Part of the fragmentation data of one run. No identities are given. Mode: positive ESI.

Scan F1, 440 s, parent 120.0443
strong (>30%): 65.0388 92.0497 120.0440

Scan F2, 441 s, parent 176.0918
strong (>30%): 84.0445 158.0814
medium (5-30%): 56.0499 102.0549
weak (<5%): 55.0546 76.0394

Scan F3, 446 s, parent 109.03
strong (>30%): 62.9900 65.0059
medium (5-30%): 91.0214 109.0321
weak (<5%): 68.0497

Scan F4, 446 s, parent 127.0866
strong (>30%): 86.0596 109.0763
medium (5-30%): 68.0498 81.0696 85.0650 127.0873

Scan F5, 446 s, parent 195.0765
strong (>30%): 92.0497 120.0440
medium (5-30%): 65.0388

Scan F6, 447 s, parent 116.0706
strong (>30%): 55.0183 70.0651 98.0602 116.0710
medium (5-30%): 55.0544 57.0337 71.0492 80.0491 99.0446

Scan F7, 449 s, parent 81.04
strong (>30%): 53.9978 54.0343
weak (<5%): 79.0545

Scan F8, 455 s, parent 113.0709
strong (>30%): 95.0600
medium (5-30%): 68.0496 113.0714

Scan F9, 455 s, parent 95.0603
strong (>30%): 53.9977 54.0343 95.0600
medium (5-30%): 68.0497

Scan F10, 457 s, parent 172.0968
strong (>30%): 60.0448 62.9293 74.0239 84.0809 107.9509 126.0915 126.1106 130.0868 154.0867 172.0965
medium (5-30%): 65.0386 67.0544 70.0649 84.0444 94.0649 95.0495 98.0601 108.0804 110.0608 112.0757 113.0599 121.9667 130.9665 136.0754 157.0683
weak (<5%): 82.0645 85.0285 96.0443

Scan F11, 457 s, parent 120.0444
strong (>30%): 65.0387 92.0496 120.0439
weak (<5%): 110.0597

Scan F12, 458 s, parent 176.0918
strong (>30%): 84.0445
medium (5-30%): 55.0548 56.0498 76.0396 102.0547 114.0368 130.0866 158.0812 176.0935
weak (<5%): 112.0217

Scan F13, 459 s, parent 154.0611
strong (>30%): 95.0240 112.0510 154.0613
medium (5-30%): 68.0134 69.0449 136.0500

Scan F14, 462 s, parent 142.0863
strong (>30%): 68.0493 96.0810 142.0866
weak (<5%): 56.0500

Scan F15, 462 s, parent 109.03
strong (>30%): 62.9901 65.0059 109.0320
medium (5-30%): 91.0214

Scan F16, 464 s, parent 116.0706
strong (>30%): 70.0650 98.0602 116.0710
medium (5-30%): 55.0183 55.0548 71.0492 72.0445 72.0809
weak (<5%): 57.0337 74.0964 99.0438

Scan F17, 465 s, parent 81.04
strong (>30%): 53.9978 54.0343

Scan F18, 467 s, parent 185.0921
strong (>30%): 95.0602 107.0605 119.0610 121.0761 149.0713 167.0824 185.0911
medium (5-30%): 55.0179 66.0340 93.0445 94.0528 97.0394 106.0526 108.0677 111.0554 120.0678 123.0547 125.0706 131.0603 137.0715
weak (<5%): 61.0284

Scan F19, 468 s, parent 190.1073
strong (>30%): 60.0449 67.0545 84.0811 85.0652 102.0910 144.1014 144.1390 172.0966
medium (5-30%): 57.0700 58.0656 69.0701 70.0649 74.0241 86.0960 95.0487 98.0602 113.0590 116.0711 126.0917 126.1279 130.0867 148.0970 190.1085
weak (<5%): 55.0547 112.0758 154.0868

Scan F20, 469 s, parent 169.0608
strong (>30%): 97.0758 123.0548 125.0706
medium (5-30%): 54.0343 81.0447 84.0446 95.0602 96.0685 100.0756 169.0600
weak (<5%): 68.0498

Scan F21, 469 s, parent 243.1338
strong (>30%): 84.0811 100.0756 138.0911 169.1333 243.1332
medium (5-30%): 56.0499 58.0655 72.0446 110.0959 115.0366 201.1237 215.1397 225.1234
weak (<5%): 67.0545 70.0649 94.0649 121.0761 135.0919 151.0361

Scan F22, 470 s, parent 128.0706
strong (>30%): 82.0653 86.0597 128.0713
medium (5-30%): 55.0543 57.0451 58.0655 72.0445 100.0394 100.0753 111.0443

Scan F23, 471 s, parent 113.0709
strong (>30%): 95.0601 113.0705
medium (5-30%): 68.0497

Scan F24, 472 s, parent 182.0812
strong (>30%): 108.0443 109.0526 118.0653 164.0714 182.0807
medium (5-30%): 80.0492 91.0543 119.0736 120.0804 146.0603

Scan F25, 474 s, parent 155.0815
strong (>30%): 95.0601 137.0713
medium (5-30%): 68.0497 109.0763 155.0817

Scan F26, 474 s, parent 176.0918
strong (>30%): 55.0547 84.0444 158.0810
medium (5-30%): 56.0498 59.0493 70.0655 76.0394 83.0492 88.0212 102.0546 130.0867 176.0920
weak (<5%): 101.0598

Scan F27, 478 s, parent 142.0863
strong (>30%): 68.0498 96.0810 100.0755 142.0865
medium (5-30%): 56.0500 82.0652

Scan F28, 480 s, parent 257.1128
strong (>30%): 108.0445 125.0707 257.1134
medium (5-30%): 53.0391 80.0493 82.0654 85.0288 96.0444 98.0601 100.0758 212.0956 240.0880

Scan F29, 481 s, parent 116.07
strong (>30%): 98.0602 116.0710
medium (5-30%): 55.0180 55.0544 69.0334 70.0651 72.0446

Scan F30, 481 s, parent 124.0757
strong (>30%): 124.0762
medium (5-30%): 81.0572 96.0443
weak (<5%): 68.0497 79.0538 80.0491 83.0600 96.0808 109.0526

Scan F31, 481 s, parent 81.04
strong (>30%): 53.9979 54.0343

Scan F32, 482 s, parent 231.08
strong (>30%): 134.0597 231.0801
medium (5-30%): 79.0541 82.0652 84.0812 99.0259 105.0334 106.0651 113.0167 126.0920 139.0328 140.0402 167.0639 213.0691
weak (<5%): 86.0059 213.1221

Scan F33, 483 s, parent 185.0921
strong (>30%): 95.0602 98.0602 107.0606 119.0611 121.0762 144.0653 149.0714 167.0824 185.0909
medium (5-30%): 66.0339 70.0651 81.0446 93.0444 94.0529 111.0557 120.0677 123.0547 125.0705 126.0917 131.0604 137.0715 139.0860
weak (<5%): 80.0491 92.0496 94.0649 96.0684 97.0394 125.1077

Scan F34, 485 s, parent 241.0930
strong (>30%): 110.0344 128.0450
medium (5-30%): 55.0295 57.0337 67.0180 127.0612 136.0512
weak (<5%): 97.0282

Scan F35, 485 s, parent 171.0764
strong (>30%): 96.0684 97.0757 125.0706 171.0755
medium (5-30%): 81.0446 95.0601 125.1077
weak (<5%): 56.0497

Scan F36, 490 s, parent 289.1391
strong (>30%): 125.0705
medium (5-30%): 80.0491 82.0653 108.0443 257.1127
weak (<5%): 96.0443

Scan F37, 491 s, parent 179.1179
strong (>30%): 117.0571 130.0656 132.0810 179.1180
medium (5-30%): 93.0572 115.0543 118.0653 120.0814
weak (<5%): 84.0809 92.0496

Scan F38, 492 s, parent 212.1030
strong (>30%): 96.0683 109.0763 124.0867 212.1040
medium (5-30%): 56.0497 58.0656 68.0496 72.0804 81.0448 83.0601 95.0601 97.0756 107.0604 123.0107 126.1024 136.0875 153.0651 166.0972 168.1129 170.0925 194.0928
weak (<5%): 90.0912

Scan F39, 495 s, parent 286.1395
strong (>30%): 95.0600 154.0973
medium (5-30%): 68.0497 110.0596 112.0867 136.0872 286.1378

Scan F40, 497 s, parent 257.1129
strong (>30%): 108.0444 125.0706 179.1180 217.1170 257.1135
medium (5-30%): 53.0391 80.0492 82.0653 86.0597 112.0757 149.0229 157.0977 171.0775 180.1208 199.1072 212.0988 218.1218 220.1183 229.1569 239.0996 240.0872
weak (<5%): 96.0445 100.0756 121.9668 137.0458 171.1133 175.1080 210.9003

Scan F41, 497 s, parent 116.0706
strong (>30%): 55.0184 70.0651 98.0602 116.0711
medium (5-30%): 55.0547 84.0811 98.0960 99.1047
weak (<5%): 57.0336 69.0335

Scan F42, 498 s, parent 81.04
strong (>30%): 53.9977 54.0343

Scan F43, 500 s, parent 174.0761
strong (>30%): 86.0604 114.0552 128.0711 156.0647
medium (5-30%): 55.0183 64.9273 68.0496 72.0444 90.0547 97.0285 132.0651 132.0766 156.1019

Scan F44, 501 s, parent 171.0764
strong (>30%): 96.0683 97.0756 125.0705 171.0773
medium (5-30%): 81.0446 95.0601
weak (<5%): 56.0497

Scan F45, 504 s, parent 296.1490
strong (>30%): 85.0288 107.0489 296.1489
medium (5-30%): 60.0812 137.0461 237.0750

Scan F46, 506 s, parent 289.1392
strong (>30%): 125.0705
medium (5-30%): 73.0283 80.0491 82.0652 108.0443 257.1131
weak (<5%): 53.0390

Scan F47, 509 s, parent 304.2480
strong (>30%): 69.0700 111.1173
medium (5-30%): 53.0026 55.0546 199.1686
weak (<5%): 130.0657

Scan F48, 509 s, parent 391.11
strong (>30%): 149.0244 215.0795 391.1096
medium (5-30%): 121.0281

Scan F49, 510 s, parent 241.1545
strong (>30%): 58.0652 241.1532
medium (5-30%): 70.0651 84.0810
weak (<5%): 98.0960 128.1070 196.0962

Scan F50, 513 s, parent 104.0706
strong (>30%): 69.0335 86.0598 87.0442
medium (5-30%): 57.0336 58.0655 72.0810 104.0711

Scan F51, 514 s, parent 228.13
strong (>30%): 114.0656 115.0694
medium (5-30%): 70.0649 115.0623 186.0703
weak (<5%): 182.0763 210.1115

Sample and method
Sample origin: Homo sapiens
Acquired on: Q Exactive
Method: pHILIC, Q Exactive, positive mode MS/MS
Material: urine
Smoking: Smoker
Extract: chloroform/methanol/water (1:3:1)
Clinical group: resistant hypertension patients
Study: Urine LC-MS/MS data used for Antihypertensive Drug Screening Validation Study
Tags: urine, drug screening, metabolomics, antihypertensives, human, metabolism
Repository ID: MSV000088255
